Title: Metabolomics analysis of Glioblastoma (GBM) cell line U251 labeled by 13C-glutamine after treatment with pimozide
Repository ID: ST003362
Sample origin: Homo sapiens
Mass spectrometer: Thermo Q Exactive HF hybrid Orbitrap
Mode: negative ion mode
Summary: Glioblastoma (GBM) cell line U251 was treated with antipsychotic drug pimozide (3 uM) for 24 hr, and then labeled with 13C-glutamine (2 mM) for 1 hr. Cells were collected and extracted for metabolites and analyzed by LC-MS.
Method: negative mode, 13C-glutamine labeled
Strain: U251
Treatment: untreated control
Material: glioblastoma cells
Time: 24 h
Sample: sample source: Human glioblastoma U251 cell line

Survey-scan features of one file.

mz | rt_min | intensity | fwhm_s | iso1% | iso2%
145.014 | 1.35 | 1.9e5 | 6 | - | -
342.733 | 1.35 | 1.9e5 | 2 | - | -
226.816 | 1.35 | 1.9e5 | 2 | - | -
227.983 | 1.35 | 1.6e5 | 2 | - | -
442.676 | 1.35 | 1.6e5 | 1 | - | -
190.929 | 1.35 | 4.0e5 | 3 | - | -
344.730 | 1.35 | 1.7e5 | 2 | - | -
283.944 | 1.35 | 1.6e5 | 1 | - | -
286.819 | 1.35 | 1.6e5 | 1 | - | -
265.995 | 1.35 | 1.8e5 | 1 | - | -
209.834 | 1.36 | 3.8e5 | 3 | - | -
218.874 | 1.36 | 3.0e5 | 4 | - | -
228.903 | 1.36 | 3.0e5 | 4 | - | -
384.718 | 1.36 | 2.7e5 | 2 | - | -
386.715 | 1.36 | 2.3e5 | 2 | - | -
162.912 | 1.36 | 1.9e5 | 4 | - | -
222.916 | 1.36 | 1.8e5 | 3 | - | -
280.826 | 1.36 | 1.6e5 | 2 | - | -
288.769 | 1.36 | 1.5e5 | 2 | - | -
266.803 | 1.36 | 1.6e6 | 3 | - | -
210.842 | 1.36 | 1.3e6 | 4 | - | -
205.840 | 1.36 | 1.2e6 | 3 | - | -
207.837 | 1.36 | 1.2e6 | 2 | - | -
326.759 | 1.36 | 7.1e5 | 3 | - | -
284.775 | 1.36 | 5.5e5 | 3 | - | -
225.061 | 1.36 | 5.0e5 | 26 | - | -
89.024 | 1.36 | 3.7e5 | 9 | - | -
125.873 | 1.36 | 3.6e5 | 4 | - | -
220.871 | 1.36 | 3.1e5 | 3 | - | -
276.832 | 1.36 | 2.7e5 | 3 | - | -
274.839 | 1.36 | 2.3e5 | 3 | - | -
390.756 | 1.36 | 1.9e5 | 2 | - | -
332.845 | 1.36 | 1.9e5 | 3 | - | -
155.874 | 1.36 | 1.8e5 | 2 | - | -
179.841 | 1.36 | 1.6e5 | 2 | - | -
155.046 | 1.36 | 1.4e6 | 2 | - | -
208.845 | 1.36 | 9.3e5 | 4 | - | -
164.957 | 1.36 | 8.4e5 | 27 | - | -
286.771 | 1.36 | 3.6e5 | 4 | - | -
324.762 | 1.36 | 3.4e5 | 3 | - | -
248.863 | 1.36 | 2.8e5 | 3 | - | -
247.093 | 1.36 | 2.7e5 | 2 | - | -
250.860 | 1.36 | 2.6e5 | 4 | - | -
154.919 | 1.36 | 2.5e5 | 5 | - | -
452.964 | 1.36 | 2.4e5 | 1 | - | -
230.900 | 1.36 | 2.1e5 | 3 | - | -
236.866 | 1.36 | 2.1e5 | 3 | - | -
286.861 | 1.36 | 2.0e5 | 2 | - | -
258.005 | 1.36 | 1.8e5 | 1 | - | -
233.000 | 1.36 | 1.8e5 | 3 | - | -
386.762 | 1.36 | 1.7e5 | 2 | - | -
296.890 | 1.36 | 1.7e5 | 2 | - | -
168.858 | 1.36 | 1.6e5 | 1 | - | -
238.931 | 1.36 | 2.7e5 | 3 | - | -
160.915 | 1.36 | 2.5e5 | 4 | - | -
288.858 | 1.36 | 2.1e5 | 3 | - | -
450.967 | 1.36 | 2.1e5 | 1 | - | -
248.960 | 1.36 | 1.9e5 | 2 | - | -
113.003 | 1.37 | 1.9e5 | 2 | - | -
219.999 | 1.37 | 1.9e5 | 1 | - | -
475.124 | 1.37 | 1.8e5 | 1 | - | -
263.097 | 1.37 | 1.6e6 | 2 | 14 | -
335.050 | 1.37 | 9.6e5 | 2 | 16 | 73
589.003 | 1.37 | 1.8e5 | 2 | 37 | -
360.970 | 1.37 | 1.6e5 | 1 | - | -
177.034 | 1.38 | 7.1e5 | 1 | - | -
217.083 | 1.38 | 1.3e6 | 1 | 10 | -
198.017 | 1.38 | 8.0e5 | 2 | - | -
261.072 | 1.38 | 5.2e5 | 1 | - | -
465.981 | 1.38 | 4.0e5 | 3 | - | -
65.772 | 1.38 | 3.1e5 | 1 | - | -
66.292 | 1.38 | 3.0e5 | 1 | - | -
172.831 | 1.38 | 2.8e5 | 2 | - | -
168.836 | 1.38 | 2.7e5 | 2 | - | -
200.014 | 1.38 | 2.6e5 | 1 | - | -
578.012 | 1.38 | 2.5e5 | 6 | - | -
83.025 | 1.38 | 2.0e5 | 4 | - | -
222.099 | 1.38 | 1.8e5 | 1 | - | -
191.020 | 1.38 | 1.3e6 | 4 | - | -
233.077 | 1.38 | 1.1e6 | 1 | 12 | -
153.982 | 1.38 | 9.0e5 | 3 | 6 | -
168.981 | 1.38 | 4.7e5 | 1 | - | -
170.833 | 1.38 | 4.0e5 | 2 | - | -
210.992 | 1.38 | 3.5e5 | 3 | - | -
108.996 | 1.38 | 2.4e5 | 1 | - | -
66.084 | 1.38 | 1.6e5 | 1 | - | -
135.030 | 1.38 | 1.0e6 | 5 | - | -
538.438 | 1.38 | 3.7e5 | 3 | - | -
136.991 | 1.38 | 2.7e5 | 1 | - | -
165.040 | 1.38 | 2.2e5 | 4 | - | -
149.046 | 1.39 | 6.9e5 | 4 | - | -
252.054 | 1.39 | 2.1e5 | 2 | - | -
418.111 | 1.39 | 1.8e5 | 1 | - | -
130.999 | 1.39 | 1.7e5 | 1 | - | -
602.917 | 1.39 | 1.5e5 | 2 | - | -
237.061 | 1.39 | 1.4e6 | 2 | 9 | -
338.988 | 1.39 | 4.5e5 | 19 | - | -
526.922 | 1.39 | 3.3e5 | 3 | - | -
562.903 | 1.39 | 2.6e5 | 5 | - | -
287.052 | 1.39 | 2.5e5 | 4 | - | -
487.977 | 1.39 | 2.4e5 | 2 | - | -
264.951 | 1.39 | 2.3e5 | 2 | - | -
770.094 | 1.39 | 2.1e5 | 1 | - | -
258.056 | 1.39 | 2.1e5 | 3 | - | -
233.025 | 1.39 | 2.0e5 | 1 | - | -
521.433 | 1.39 | 1.9e5 | 2 | - | -
193.036 | 1.39 | 1.9e5 | 4 | - | -
660.024 | 1.39 | 1.8e5 | 1 | - | -
173.040 | 1.39 | 1.8e5 | 2 | - | -
516.457 | 1.39 | 1.4e6 | 3 | 10 | -
625.946 | 1.39 | 1.3e6 | 4 | - | -
402.994 | 1.39 | 1.2e6 | 3 | 12 | -
546.947 | 1.39 | 8.4e5 | 4 | - | -
291.082 | 1.39 | 7.9e5 | 2 | 9 | -
147.030 | 1.39 | 7.0e5 | 4 | - | -
565.046 | 1.39 | 6.4e5 | 4 | - | -
344.075 | 1.39 | 4.5e5 | 4 | - | -
550.953 | 1.39 | 4.5e5 | 4 | - | -
516.962 | 1.39 | 4.1e5 | 3 | 33 | -
532.441 | 1.39 | 2.3e5 | 1 | - | -
179.056 | 1.39 | 2.3e5 | 5 | - | -
595.884 | 1.39 | 2.2e5 | 5 | - | -
803.949 | 1.39 | 2.2e5 | 2 | 69 | -
212.023 | 1.39 | 2.1e5 | 3 | - | -
279.450 | 1.39 | 1.8e5 | 3 | - | -
535.434 | 1.39 | 1.6e5 | 1 | - | -
202.072 | 1.39 | 1.6e5 | 1 | - | -
245.043 | 1.39 | 1.6e6 | 3 | 7 | -
535.956 | 1.39 | 1.1e6 | 3 | 18 | -
88.988 | 1.39 | 9.3e5 | 3 | - | -
527.447 | 1.39 | 8.4e5 | 3 | - | -
485.971 | 1.39 | 7.6e5 | 2 | 6 | -
521.981 | 1.39 | 5.3e5 | 4 | - | -
554.931 | 1.39 | 3.3e5 | 4 | - | -
579.024 | 1.39 | 2.6e5 | 3 | - | -
129.019 | 1.39 | 2.6e5 | 4 | - | -
565.928 | 1.39 | 2.4e5 | 4 | - | -
509.418 | 1.39 | 2.0e5 | 2 | - | -
545.942 | 1.39 | 1.9e5 | 4 | - | -
780.946 | 1.39 | 1.8e5 | 2 | - | -
346.073 | 1.39 | 1.6e5 | 1 | - | -
539.462 | 1.39 | 1.2e6 | 4 | 38 | -
532.948 | 1.39 | 5.9e5 | 3 | - | -
803.449 | 1.39 | 5.8e5 | 3 | 26 | -
430.097 | 1.39 | 4.9e5 | 2 | - | -
557.940 | 1.39 | 4.9e5 | 4 | 24 | -
598.940 | 1.39 | 4.8e5 | 4 | 39 | -
576.960 | 1.39 | 4.5e5 | 3 | - | -
781.466 | 1.39 | 4.2e5 | 2 | - | -
447.062 | 1.39 | 4.1e5 | 2 | 14 | -
603.964 | 1.39 | 3.4e5 | 3 | - | -
814.442 | 1.39 | 3.3e5 | 3 | - | -
608.078 | 1.39 | 3.2e5 | 2 | - | -
792.963 | 1.39 | 2.5e5 | 2 | - | -
427.077 | 1.39 | 2.2e5 | 2 | - | -
781.969 | 1.39 | 1.9e5 | 2 | - | -
524.443 | 1.39 | 1.8e5 | 2 | - | -
388.945 | 1.39 | 1.8e5 | 1 | - | -
533.448 | 1.39 | 1.8e5 | 2 | - | -
791.935 | 1.39 | 1.7e5 | 1 | - | -
800.446 | 1.39 | 1.7e5 | 2 | - | -
792.458 | 1.40 | 6.0e5 | 2 | - | -
547.450 | 1.40 | 2.4e5 | 4 | - | -
123.879 | 1.40 | 2.1e5 | 3 | - | -
207.014 | 1.40 | 2.0e5 | 5 | - | -
240.977 | 1.40 | 1.5e5 | 1 | - | -
811.434 | 1.40 | 1.7e5 | 1 | - | -
149.987 | 1.40 | 2.0e5 | 2 | - | -
412.218 | 1.40 | 1.8e5 | 2 | - | -
576.435 | 1.40 | 1.6e5 | 3 | - | -
253.049 | 1.40 | 4.1e5 | 2 | - | -
520.929 | 1.40 | 3.5e5 | 4 | - | -
426.021 | 1.40 | 3.1e5 | 3 | - | -
451.122 | 1.40 | 2.7e5 | 2 | - | -
138.971 | 1.40 | 2.0e5 | 3 | - | -
168.991 | 1.41 | 5.3e5 | 3 | - | -
410.221 | 1.41 | 4.6e5 | 3 | - | -
536.459 | 1.41 | 3.3e5 | 3 | - | -
544.942 | 1.41 | 2.8e5 | 3 | - | -
386.033 | 1.41 | 5.7e5 | 2 | 10 | -
588.450 | 1.41 | 2.5e5 | 4 | - | -
547.949 | 1.41 | 1.7e5 | 3 | - | -
558.440 | 1.41 | 1.6e5 | 3 | - | -
578.931 | 1.41 | 6.5e5 | 5 | 40 | -
626.951 | 1.41 | 1.8e5 | 4 | - | -
825.433 | 1.41 | 1.7e5 | 3 | - | -
579.433 | 1.41 | 1.6e5 | 2 | - | -
133.014 | 1.41 | 1.1e6 | 2 | - | -
587.929 | 1.41 | 8.6e5 | 3 | - | -
647.929 | 1.41 | 8.3e5 | 4 | - | -
550.452 | 1.41 | 6.3e5 | 4 | - | -
586.929 | 1.41 | 4.9e5 | 5 | - | -
102.020 | 1.41 | 2.8e5 | 2 | - | -
595.957 | 1.41 | 2.6e5 | 3 | - | -
258.074 | 1.41 | 2.5e5 | 2 | - | -
515.964 | 1.41 | 2.3e5 | 4 | - | -
544.441 | 1.41 | 2.1e5 | 3 | - | -
357.103 | 1.42 | 2.9e5 | 2 | - | -
117.019 | 1.42 | 1.7e5 | 8 | - | -
134.047 | 1.42 | 1.1e6 | 8 | - | -
478.124 | 1.42 | 2.6e5 | 1 | - | -
143.046 | 1.42 | 2.0e5 | 2 | - | -
609.914 | 1.42 | 4.0e5 | 1 | - | -
69.009 | 1.42 | 2.4e5 | 14 | - | -
135.971 | 1.42 | 1.6e5 | 8 | - | -
274.104 | 1.43 | 2.5e5 | 1 | - | -
595.950 | 1.43 | 2.2e5 | 4 | - | -
457.113 | 1.43 | 1.8e5 | 1 | - | -
280.049 | 1.43 | 1.7e5 | 2 | - | -
196.976 | 1.43 | 1.7e5 | 4 | - | -
603.905 | 1.43 | 1.6e5 | 4 | - | -
607.910 | 1.43 | 1.5e6 | 6 | 20 | 33
665.868 | 1.43 | 4.3e5 | 7 | - | -
601.903 | 1.43 | 4.0e5 | 6 | - | -
669.910 | 1.43 | 2.2e5 | 6 | - | -
129.200 | 1.43 | 2.0e5 | 4 | - | -
623.885 | 1.43 | 2.0e5 | 6 | - | -
617.936 | 1.43 | 1.7e5 | 3 | - | -
284.138 | 1.43 | 1.5e5 | 1 | - | -
667.865 | 1.43 | 3.0e5 | 5 | - | -
588.930 | 1.43 | 1.6e5 | 1 | - | -
543.435 | 1.43 | 2.3e5 | 5 | - | -
532.445 | 1.44 | 3.6e5 | 8 | - | -
66.292 | 1.44 | 1.9e5 | 4 | - | -
105.019 | 1.44 | 2.6e5 | 4 | - | -
194.997 | 1.45 | 4.2e5 | 2 | - | -
90.019 | 1.45 | 1.7e5 | 3 | - | -
65.772 | 1.45 | 2.1e5 | 4 | - | -
247.093 | 1.46 | 5.1e5 | 1 | 9 | -
144.967 | 1.46 | 1.7e5 | 4 | - | -
283.054 | 1.46 | 2.2e5 | 1 | - | -
145.062 | 1.46 | 3.3e5 | 2 | - | -
271.006 | 1.46 | 1.6e5 | 3 | - | -
208.845 | 1.46 | 4.6e5 | 5 | - | -
270.845 | 1.46 | 3.4e5 | 5 | - | -
118.931 | 1.46 | 2.3e5 | 7 | - | -
119.947 | 1.46 | 1.9e5 | 6 | - | -
165.836 | 1.47 | 2.0e5 | 4 | - | -
328.804 | 1.47 | 1.8e5 | 4 | - | -
231.003 | 1.47 | 2.7e5 | 6 | - | -
219.062 | 1.47 | 1.9e5 | 2 | - | -
211.018 | 1.47 | 1.8e5 | 6 | - | -
330.801 | 1.47 | 2.3e5 | 5 | - | -
136.918 | 1.47 | 2.3e5 | 6 | - | -
377.085 | 1.48 | 4.7e5 | 2 | 10 | 33
229.083 | 1.48 | 3.4e5 | 1 | - | -
272.842 | 1.48 | 3.4e5 | 5 | - | -
284.774 | 1.48 | 2.3e5 | 5 | - | -
296.890 | 1.48 | 2.1e5 | 5 | - | -
177.040 | 1.48 | 1.2e6 | 3 | - | -
119.035 | 1.48 | 7.0e5 | 2 | - | -
248.960 | 1.48 | 2.5e5 | 6 | - | -
166.833 | 1.48 | 9.1e5 | 4 | - | -
304.115 | 1.48 | 8.8e5 | 2 | 14 | -
201.802 | 1.48 | 7.7e5 | 4 | - | -
219.981 | 1.48 | 4.4e5 | 2 | - | -
278.829 | 1.48 | 2.5e5 | 5 | - | -
288.858 | 1.48 | 2.0e5 | 5 | - | -
125.873 | 1.48 | 2.0e5 | 4 | - | -
164.019 | 1.48 | 1.6e5 | 1 | - | -
221.978 | 1.48 | 1.5e5 | 2 | - | -
161.842 | 1.48 | 6.2e5 | 4 | - | -
163.840 | 1.48 | 6.2e5 | 4 | - | -
210.842 | 1.48 | 5.9e5 | 5 | - | -
193.815 | 1.48 | 3.8e5 | 4 | - | -
230.900 | 1.48 | 1.8e5 | 5 | - | -
326.097 | 1.48 | 1.7e5 | 2 | - | -
230.010 | 1.48 | 1.7e5 | 2 | - | -
206.001 | 1.48 | 1.5e5 | 5 | - | -
268.800 | 1.49 | 9.3e5 | 5 | - | -
270.797 | 1.49 | 5.8e5 | 5 | - | -
266.803 | 1.49 | 5.8e5 | 5 | - | -
238.931 | 1.49 | 3.1e5 | 6 | - | -
212.839 | 1.49 | 2.9e5 | 5 | - | -
326.759 | 1.49 | 2.6e5 | 4 | - | -
220.871 | 1.49 | 2.3e5 | 5 | - | -
234.869 | 1.49 | 2.2e5 | 5 | - | -
272.794 | 1.49 | 2.1e5 | 4 | - | -
286.861 | 1.49 | 2.1e5 | 5 | - | -
328.756 | 1.49 | 1.9e5 | 4 | - | -
180.900 | 1.49 | 1.9e5 | 5 | - | -
205.840 | 1.49 | 5.7e5 | 4 | - | -
207.836 | 1.49 | 5.2e5 | 4 | - | -
154.881 | 1.49 | 4.2e5 | 6 | - | -
218.874 | 1.49 | 2.4e5 | 5 | - | -
276.832 | 1.49 | 2.2e5 | 5 | - | -
209.834 | 1.49 | 1.8e5 | 3 | - | -
255.822 | 1.49 | 1.8e5 | 3 | - | -
286.772 | 1.49 | 1.5e5 | 4 | - | -
228.903 | 1.49 | 2.8e5 | 6 | - | -
198.808 | 1.49 | 1.9e5 | 3 | - | -
113.003 | 1.49 | 1.8e5 | 1 | - | -
222.915 | 1.49 | 1.6e5 | 5 | - | -
170.944 | 1.49 | 3.8e5 | 6 | - | -
169.062 | 1.50 | 3.7e5 | 1 | - | -
306.919 | 1.50 | 1.7e5 | 4 | - | -
557.948 | 1.50 | 1.7e5 | 2 | - | -
162.913 | 1.50 | 1.6e5 | 5 | - | -
134.037 | 1.50 | 1.5e5 | 1 | - | -
178.046 | 1.50 | 6.8e5 | 2 | - | -
194.997 | 1.50 | 4.1e5 | 1 | - | -
135.040 | 1.50 | 3.6e5 | 1 | - | -
232.994 | 1.51 | 4.3e5 | 1 | - | -
237.008 | 1.51 | 2.8e5 | 1 | - | -
234.991 | 1.51 | 1.6e5 | 1 | - | -
249.992 | 1.51 | 5.8e5 | 1 | - | -
535.967 | 1.51 | 4.7e5 | 2 | - | -
623.903 | 1.51 | 2.0e5 | 1 | - | -
254.977 | 1.51 | 1.6e5 | 2 | - | -
275.088 | 1.52 | 1.3e6 | 1 | 14 | -
192.089 | 1.52 | 3.4e5 | 1 | - | -
260.020 | 1.52 | 2.8e5 | 1 | - | -
331.125 | 1.52 | 2.1e5 | 1 | - | -
297.070 | 1.52 | 1.9e5 | 1 | - | -
251.989 | 1.52 | 1.9e5 | 1 | - | -
280.105 | 1.52 | 1.6e5 | 1 | - | -
187.072 | 1.52 | 2.7e5 | 1 | - | -
138.033 | 1.52 | 1.8e5 | 2 | - | -
348.036 | 1.52 | 1.6e5 | 1 | - | -
276.924 | 1.52 | 2.0e5 | 2 | - | -
318.094 | 1.52 | 1.8e5 | 2 | - | -
330.868 | 1.52 | 1.8e5 | 1 | - | -
661.992 | 1.52 | 2.6e5 | 1 | - | -
68.996 | 1.52 | 2.2e5 | 1 | - | -
215.965 | 1.52 | 1.9e5 | 2 | - | -
666.005 | 1.52 | 1.5e5 | 1 | - | -
75.000 | 1.53 | 2.1e5 | 2 | - | -
206.947 | 1.53 | 1.7e5 | 1 | - | -
278.968 | 1.53 | 1.6e5 | 2 | - | -
89.024 | 1.53 | 1.0e6 | 4 | - | -
72.993 | 1.53 | 3.3e5 | 2 | - | -
683.975 | 1.53 | 2.4e5 | 1 | - | -
254.942 | 1.53 | 2.2e5 | 2 | - | -
216.968 | 1.53 | 1.1e6 | 3 | - | -
71.014 | 1.53 | 8.6e5 | 3 | 7 | 8
315.013 | 1.53 | 5.9e5 | 2 | - | -
346.976 | 1.53 | 3.7e5 | 2 | - | -
336.995 | 1.53 | 3.6e5 | 2 | - | -
319.026 | 1.53 | 1.9e5 | 1 | - | -
271.049 | 1.53 | 1.6e5 | 1 | - | -
352.987 | 1.53 | 1.5e5 | 1 | - | -
297.044 | 1.53 | 1.5e6 | 2 | - | -
139.032 | 1.53 | 1.3e6 | 2 | - | -
118.014 | 1.53 | 1.1e6 | 2 | - | -
222.983 | 1.53 | 8.4e5 | 2 | - | -
292.027 | 1.53 | 8.3e5 | 2 | - | -
252.973 | 1.53 | 8.0e5 | 2 | - | -
92.034 | 1.53 | 7.9e5 | 3 | - | -
74.024 | 1.53 | 6.6e5 | 2 | - | -
310.999 | 1.53 | 5.8e5 | 2 | - | -
296.041 | 1.53 | 4.9e5 | 1 | - | -
350.990 | 1.53 | 4.3e5 | 2 | - | -
279.035 | 1.53 | 2.8e5 | 2 | - | -
332.981 | 1.53 | 2.6e5 | 1 | - | -
449.034 | 1.53 | 2.6e5 | 1 | - | -
309.004 | 1.53 | 2.2e5 | 1 | - | -
304.991 | 1.53 | 2.2e5 | 1 | - | -
232.943 | 1.53 | 1.9e5 | 2 | - | -
230.991 | 1.53 | 1.8e5 | 1 | - | -
228.929 | 1.53 | 1.6e5 | 2 | - | -
412.989 | 1.53 | 1.6e5 | 1 | - | -
201.001 | 1.54 | 1.5e6 | 2 | 6 | 13
196.983 | 1.54 | 1.1e6 | 2 | - | -
205.015 | 1.54 | 1.0e6 | 2 | - | -
193.983 | 1.54 | 5.8e5 | 2 | - | -
226.997 | 1.54 | 5.7e5 | 2 | - | -
274.954 | 1.54 | 2.4e5 | 2 | - | -
256.987 | 1.54 | 5.5e5 | 2 | - | -
252.945 | 1.54 | 3.3e5 | 2 | - | -
250.928 | 1.54 | 3.0e5 | 2 | - | -
195.980 | 1.54 | 2.1e5 | 2 | - | -
280.942 | 1.54 | 2.0e5 | 2 | - | -
641.941 | 1.54 | 1.9e5 | 2 | - | -
270.913 | 1.54 | 6.0e5 | 3 | - | -
248.931 | 1.54 | 4.8e5 | 3 | - | -
218.965 | 1.54 | 4.1e5 | 2 | - | -
272.909 | 1.54 | 3.7e5 | 3 | - | -
274.926 | 1.54 | 3.1e5 | 2 | - | -
129.175 | 1.54 | 1.9e5 | 2 | - | -
559.939 | 1.54 | 2.6e5 | 5 | - | -
328.872 | 1.54 | 1.7e5 | 2 | - | -
565.949 | 1.55 | 3.9e5 | 6 | - | -
456.065 | 1.55 | 2.1e5 | 1 | - | -
478.047 | 1.55 | 1.7e5 | 1 | - | -
546.957 | 1.55 | 1.6e5 | 2 | - | -
219.981 | 1.55 | 2.7e5 | 1 | - | -
113.003 | 1.55 | 1.5e5 | 1 | - | -
162.023 | 1.55 | 9.3e5 | 2 | 6 | -
601.924 | 1.55 | 4.3e5 | 6 | - | -
248.976 | 1.55 | 2.2e5 | 2 | - | -
442.003 | 1.55 | 1.8e5 | 1 | - | -
230.010 | 1.55 | 1.7e5 | 1 | - | -
603.920 | 1.55 | 1.6e5 | 2 | - | -
460.077 | 1.55 | 1.6e5 | 1 | - | -
380.003 | 1.56 | 1.5e6 | 2 | 11 | 33
390.031 | 1.56 | 6.6e5 | 2 | - | -
437.961 | 1.56 | 3.4e5 | 1 | - | -
127.001 | 1.56 | 3.3e5 | 15 | - | -
420.021 | 1.56 | 2.9e5 | 2 | - | -
204.088 | 1.56 | 2.5e5 | 1 | - | -
